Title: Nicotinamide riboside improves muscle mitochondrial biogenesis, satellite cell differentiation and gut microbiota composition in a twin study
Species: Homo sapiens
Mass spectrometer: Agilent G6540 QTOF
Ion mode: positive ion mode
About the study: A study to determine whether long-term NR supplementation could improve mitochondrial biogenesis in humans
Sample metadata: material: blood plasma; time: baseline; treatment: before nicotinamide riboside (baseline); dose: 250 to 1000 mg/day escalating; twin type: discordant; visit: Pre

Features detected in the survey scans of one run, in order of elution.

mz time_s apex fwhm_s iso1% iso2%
188.103 327 6.5e2 6 - -
171.185 327 5.7e2 14 - -
644.493 328 4.1e2 11 - -
412.088 328 4.1e2 13 - -
388.354 328 3.8e2 7 - -
310.129 328 3.8e2 4 - -
139.050 329 6.7e2 12 - -
82.945 329 6.4e2 14 - -
114.055 329 6.3e2 7 - -
152.071 329 5.5e2 5 - -
502.200 329 4.8e2 13 - -
80.948 329 1.4e3 15 - -
375.137 329 6.5e2 2 - -
217.055 329 6.3e2 2 - -
163.114 329 4.5e2 3 - -
541.447 329 4.0e2 3 - -
572.235 329 3.8e2 13 - -
140.068 330 1.3e3 21 - -
295.211 330 7.2e2 21 - -
569.384 330 4.2e2 6 - -
145.097 331 1.2e3 4 - -
196.126 331 6.0e2 12 - -
148.096 331 5.1e2 7 - -
231.085 331 4.9e2 9 - -
180.087 331 2.0e3 12 - -
220.031 331 1.3e3 12 - -
413.083 331 1.2e3 14 - -
129.102 331 8.7e2 7 - -
138.057 331 7.1e2 15 - -
146.081 331 5.1e2 10 - -
453.401 331 4.0e2 6 - -
172.104 331 3.7e2 5 - -
501.198 332 1.9e3 16 - -
408.308 332 4.2e2 6 - -
226.190 332 3.8e2 4 - -
161.092 332 9.7e2 3 - -
212.175 332 5.6e2 20 - -
334.136 332 5.2e2 2 - -
173.128 334 1.1e3 4 - -
394.164 334 4.7e2 9 - -
244.192 334 4.7e2 8 - -
226.950 334 4.1e2 7 - -
381.341 334 4.5e2 4 - -
143.082 335 1.8e3 3 - -
208.134 335 6.2e2 10 - -
243.287 335 6.0e2 19 - -
435.322 335 5.7e2 43 - -
441.998 335 1.7e3 2 - -
148.004 335 1.7e3 3 - -
311.314 335 5.3e2 7 - -
251.183 335 4.9e2 6 - -
316.982 336 1.7e3 3 - -
295.001 336 1.5e3 3 - -
251.037 336 1.4e3 3 - -
212.103 336 1.3e3 3 - -
278.125 336 1.1e3 2 - -
567.013 336 1.1e3 2 - -
610.978 336 7.5e2 3 - -
707.490 336 5.9e2 13 - -
384.349 336 5.1e2 7 - -
133.085 336 4.6e2 7 - -
139.049 337 6.1e2 5 - -
784.528 337 4.8e2 4 - -
58.064 337 4.7e2 4 - -
305.961 337 4.3e2 4 - -
171.150 337 4.3e2 4 - -
428.383 337 4.1e2 3 - -
183.113 337 3.9e2 11 - -
215.132 337 4.0e2 6 - -
309.228 338 5.0e2 24 - -
187.060 338 4.3e2 11 - -
664.456 338 4.3e2 13 - -
174.122 338 4.2e2 8 - -
256.170 338 3.8e2 3 - -
383.394 338 4.6e2 7 - -
450.317 339 4.5e2 4 - -
559.517 339 4.2e2 6 - -
90.977 340 2.1e3 3 - -
173.079 340 1.4e3 6 - -
216.923 340 8.6e2 4 - -
294.938 340 1.7e3 3 - -
362.926 340 1.5e3 2 - -
144.063 340 1.0e3 2 - -
250.177 340 1.0e3 7 - -
360.322 340 9.9e2 2 - -
217.104 340 6.4e2 4 - -
156.949 340 4.9e2 5 - -
184.144 340 3.9e2 9 - -
158.964 341 1.6e3 6 - -
125.032 341 4.0e2 4 - -
212.147 342 1.1e3 12 - -
189.123 342 1.0e3 2 - -
133.982 342 5.0e2 4 - -
658.515 342 4.9e2 7 - -
501.198 342 4.6e2 7 - -
105.074 342 4.4e2 6 - -
168.123 342 1.1e3 25 - -
198.160 342 7.7e2 18 - -
231.170 342 6.5e2 4 - -
256.175 342 6.5e2 10 - -
363.309 342 5.0e2 13 - -
134.966 342 5.0e2 27 - -
203.103 343 8.1e2 4 - -
395.354 343 6.4e2 4 - -
231.083 343 4.7e2 4 - -
288.289 343 1.6e3 7 - -
209.136 343 6.1e2 9 - -
157.133 343 5.3e2 9 - -
237.232 343 5.0e2 24 - -
56.049 344 9.7e2 6 - -
312.327 344 6.1e2 7 - -
615.487 344 5.0e2 15 - -
145.076 344 4.4e2 17 - -
197.130 344 4.4e2 5 - -
272.234 344 4.3e2 25 - -
239.149 345 9.6e2 21 - -
383.400 345 5.9e2 10 - -
679.512 345 4.6e2 24 - -
203.064 345 4.2e2 8 - -
312.362 345 3.7e2 12 - -
784.527 346 1.1e3 6 - -
364.340 346 9.6e2 6 - -
453.396 346 4.8e2 18 - -
378.324 346 4.5e2 8 - -
317.056 346 5.6e2 11 - -
136.048 347 1.4e3 2 - -
176.041 347 1.3e3 2 - -
243.285 347 9.4e2 4 - -
223.154 347 9.2e2 36 - -
295.212 347 7.6e2 11 - -
658.509 347 5.8e2 31 - -
185.128 348 3.9e2 15 - -
702.541 348 3.8e2 9 - -
644.495 348 6.0e2 14 - -
160.097 348 3.7e2 4 - -
266.170 348 3.7e2 4 - -
282.280 349 3.9e2 9 - -
180.087 350 1.2e3 6 - -
392.287 350 6.1e2 16 - -
565.566 350 4.6e2 30 - -
425.368 350 4.3e2 14 - -
440.380 350 3.7e2 3 - -
56.049 351 1.2e3 4 - -
90.935 351 4.9e2 27 - -
162.076 351 4.2e2 3 - -
210.158 351 4.1e2 7 - -
276.194 351 4.0e2 7 - -
538.536 351 4.0e2 23 - -
409.372 351 4.0e2 15 - -
86.060 351 1.2e3 2 - -
427.390 351 9.0e2 2 - -
161.094 351 8.0e2 3 - -
272.234 351 6.6e2 20 - -
138.058 351 6.5e2 6 - -
336.315 351 6.4e2 19 - -
281.196 351 5.2e2 10 - -
333.301 351 5.0e2 6 - -
208.136 351 4.7e2 7 - -
110.027 351 4.4e2 2 - -
752.500 351 4.1e2 2 - -
380.337 352 1.1e3 59 - -
59.060 352 4.8e2 7 - -
169.096 352 3.9e2 14 - -
157.170 353 1.5e3 31 - -
226.178 353 7.8e2 5 - -
541.449 353 3.8e2 29 - -
197.127 353 3.8e2 15 - -
333.297 353 3.8e2 9 - -
198.088 354 1.1e3 4 - -
364.341 354 9.0e2 64 - -
229.199 354 3.7e2 29 - -
512.415 354 1.3e3 123 - -
237.230 354 5.4e2 7 - -
266.222 354 4.9e2 12 - -
322.288 355 6.4e2 10 - -
111.055 355 4.9e2 14 - -
178.106 355 4.4e2 4 - -
103.049 355 4.1e2 4 - -
285.299 355 3.9e2 6 - -
468.389 356 1.5e3 49 - -
317.056 356 5.4e2 6 - -
116.071 356 5.1e2 24 - -
425.367 356 4.6e2 7 - -
149.023 356 4.4e2 7 - -
308.293 357 8.1e2 31 - -
295.209 357 6.4e2 8 - -
311.314 357 6.3e2 25 - -
148.096 357 6.3e2 7 - -
395.356 357 6.3e2 38 - -
428.336 357 5.8e2 30 - -
316.320 357 5.6e2 9 - -
80.947 357 4.5e2 5 - -
251.188 357 4.1e2 7 - -
570.457 357 1.2e3 96 - -
281.198 357 5.3e2 3 - -
497.426 357 3.7e2 14 - -
556.442 358 1.1e3 51 - -
139.050 358 5.2e2 15 - -
189.087 359 8.9e2 8 - -
142.097 359 7.8e2 6 - -
199.128 359 7.4e2 7 - -
162.075 359 4.8e2 9 - -
169.099 359 4.2e2 9 - -
585.472 359 4.1e2 10 - -
164.029 359 2.1e3 3 - -
56.049 359 2.0e3 4 - -
171.077 359 1.3e3 8 - -
138.056 359 4.8e2 8 - -
256.264 359 3.8e2 5 - -
223.155 360 6.5e2 9 - -
276.197 360 5.2e2 12 - -
141.066 360 5.1e2 13 - -
572.234 360 4.8e2 12 - -
513.419 360 4.2e2 35 - -
782.512 360 3.7e2 2 - -
130.159 360 2.0e3 90 - -
336.311 360 5.5e2 7 - -
203.113 361 1.1e3 7 - -
924.014 361 7.9e2 24 - -
394.163 361 7.8e2 9 - -
197.089 361 7.6e2 4 - -
708.506 361 6.7e2 20 - -
208.133 361 6.4e2 14 - -
413.265 361 5.5e2 13 - -
189.125 361 4.3e2 3 - -
428.386 362 5.6e2 6 - -
317.057 362 4.4e2 4 - -
702.535 362 4.0e2 28 - -
212.145 362 8.9e2 34 - -
155.082 362 7.5e2 9 - -
152.117 362 6.6e2 10 - -
276.194 363 4.9e2 5 - -
171.149 363 4.7e2 6 - -
340.350 363 3.9e2 6 - -
184.072 364 1.5e3 4 - -
150.113 364 6.6e2 15 - -
784.526 364 5.1e2 9 - -
210.160 364 4.9e2 35 - -
391.342 364 4.1e2 10 - -
197.127 364 3.7e2 8 - -
383.398 364 9.2e2 13 - -
644.492 364 4.9e2 25 - -
262.129 364 4.0e2 4 - -
266.223 365 5.5e2 7 - -
149.023 365 5.4e2 3 - -
198.159 365 8.7e2 16 - -
392.289 365 7.8e2 13 - -
416.146 365 4.8e2 23 - -
125.986 365 4.2e2 6 - -
209.137 365 4.2e2 7 - -
325.199 365 3.7e2 10 - -
222.111 366 9.0e2 4 - -
435.322 366 7.4e2 18 - -
409.372 366 5.8e2 8 - -
167.013 366 5.4e2 16 - -
123.055 366 5.4e2 35 - -
195.186 366 4.8e2 30 - -
382.380 367 1.3e3 6 - -
129.102 367 7.0e2 6 - -
173.078 367 4.1e2 7 - -
497.424 367 5.1e2 13 - -
142.947 367 4.4e2 20 - -
333.298 367 4.3e2 4 - -
358.367 367 3.8e2 15 - -
367.151 368 1.1e3 2 - -
103.050 368 4.8e2 4 - -
250.179 368 3.9e2 12 - -
180.087 368 7.1e2 15 - -
428.382 368 4.3e2 20 - -
145.076 369 6.4e2 4 - -
203.065 369 6.2e2 8 - -
628.497 369 5.7e2 6 - -
223.152 369 4.4e2 10 - -
152.038 370 8.3e2 3 - -
146.080 370 4.3e2 6 - -
165.111 370 4.2e2 10 - -
663.453 370 1.2e3 29 - -
658.514 370 4.4e2 6 - -
227.171 371 7.3e2 4 - -
237.232 371 6.0e2 7 - -
158.963 371 5.6e2 15 - -
242.223 371 4.5e2 7 - -
175.109 371 5.9e2 5 - -
239.147 371 5.4e2 5 - -
155.117 371 5.3e2 5 - -
436.335 371 5.0e2 9 - -
316.321 371 4.6e2 16 - -
565.567 371 4.5e2 11 - -
182.985 371 4.3e2 14 - -
424.363 372 1.5e3 81 - -
276.195 372 6.5e2 14 - -
145.097 372 4.9e2 8 - -
189.088 372 3.9e2 10 - -
383.398 373 9.3e2 10 39 -
272.234 373 6.2e2 13 - -
124.040 373 5.4e2 7 - -
195.188 373 4.5e2 6 - -
628.504 373 4.3e2 4 - -
157.133 373 4.1e2 27 - -
300.108 373 1.0e3 4 - -
122.054 373 9.0e2 8 - -
223.989 373 8.1e2 8 - -
439.382 373 7.9e2 20 - -
251.184 373 7.8e2 6 - -
413.267 373 4.8e2 7 - -
181.134 373 4.1e2 12 - -
227.175 374 1.0e3 36 - -
139.123 374 9.9e2 15 - -
336.323 374 8.1e2 8 - -
149.023 374 4.4e2 8 - -
199.132 375 8.2e2 15 - -
182.962 375 4.5e2 9 - -
538.538 375 4.1e2 9 - -
436.342 375 8.4e2 20 - -
193.143 375 7.9e2 9 - -
225.133 375 5.7e2 9 - -
152.118 375 4.9e2 20 - -
103.050 375 4.8e2 4 - -
363.310 375 4.7e2 12 - -
425.368 375 4.4e2 11 - -
340.353 375 4.2e2 6 - -
125.986 375 3.8e2 3 - -
162.076 376 8.4e2 7 - -
244.191 376 7.1e2 12 - -
394.167 376 6.7e2 12 - -
128.082 376 4.2e2 4 - -
557.444 376 4.0e2 13 - -
141.067 376 5.3e2 10 - -
138.057 376 4.2e2 7 - -
243.290 377 3.8e2 5 - -
314.084 378 5.4e2 2 - -
162.120 378 5.1e2 10 - -
572.234 378 4.0e2 2 - -
237.170 378 4.0e2 10 - -
347.065 378 1.9e3 3 - -
359.091 378 1.2e3 4 - -
152.032 378 1.2e3 4 - -
151.048 378 1.0e3 3 - -
346.058 378 9.8e2 2 - -
488.132 378 7.8e2 2 - -
371.047 378 4.6e2 3 - -
478.037 379 2.1e3 4 - -
477.162 379 1.8e3 3 - -
315.127 379 1.7e3 2 - -
492.127 379 1.5e3 2 - -
159.149 379 1.5e3 2 - -
331.095 379 1.1e3 4 - -
809.522 379 9.2e2 4 71 -
510.114 379 7.5e2 2 - -
540.233 379 6.7e2 2 - -
643.274 379 5.6e2 4 - -
187.031 379 4.5e2 2 - -
494.012 379 4.3e2 2 - -
184.145 379 1.9e3 7 - -
129.066 379 9.2e2 7 - -
208.133 379 7.0e2 15 - -
646.089 379 4.5e2 2 - -
175.083 379 4.3e2 2 - -
309.985 381 7.6e2 4 - -
378.326 381 4.8e2 15 - -
266.223 381 4.4e2 8 - -
155.080 382 6.3e2 4 - -
198.158 382 5.7e2 8 - -
162.075 382 5.6e2 5 - -
112.039 382 4.6e2 16 - -
451.053 382 4.5e2 4 - -
351.330 382 4.4e2 9 - -
150.015 382 3.8e2 2 - -
257.222 382 3.7e2 4 - -
190.119 382 2.0e3 3 - -
322.187 382 1.6e3 3 - -
222.113 382 9.8e2 28 - -
226.162 382 7.0e2 7 - -
90.935 382 4.4e2 7 - -
333.301 382 3.7e2 9 - -
104.071 383 1.6e3 5 - -
142.098 383 5.4e2 7 - -
223.988 383 4.9e2 9 - -
285.298 383 4.8e2 22 - -
125.986 383 4.7e2 5 - -
203.064 384 4.6e2 5 - -
333.296 384 4.0e2 6 - -
493.086 384 4.9e2 9 - -
170.128 384 4.1e2 7 - -
497.421 384 4.1e2 10 - -
87.055 385 1.9e3 3 - -
478.062 385 1.7e3 3 - -
735.985 385 1.0e3 2 - -
736.989 385 9.6e2 13 - -
1082.998 385 6.9e2 9 - -
500.044 385 6.5e2 3 - -
322.287 385 4.6e2 23 - -
1079.988 385 3.8e2 6 - -
824.072 386 1.8e3 2 - -
1406.018 386 1.4e3 6 - -
713.000 386 9.3e2 9 - -
887.507 386 5.8e2 5 - -
116.034 386 5.5e2 3 - -
174.123 386 4.5e2 4 - -
1420.984 386 4.0e2 4 133 -
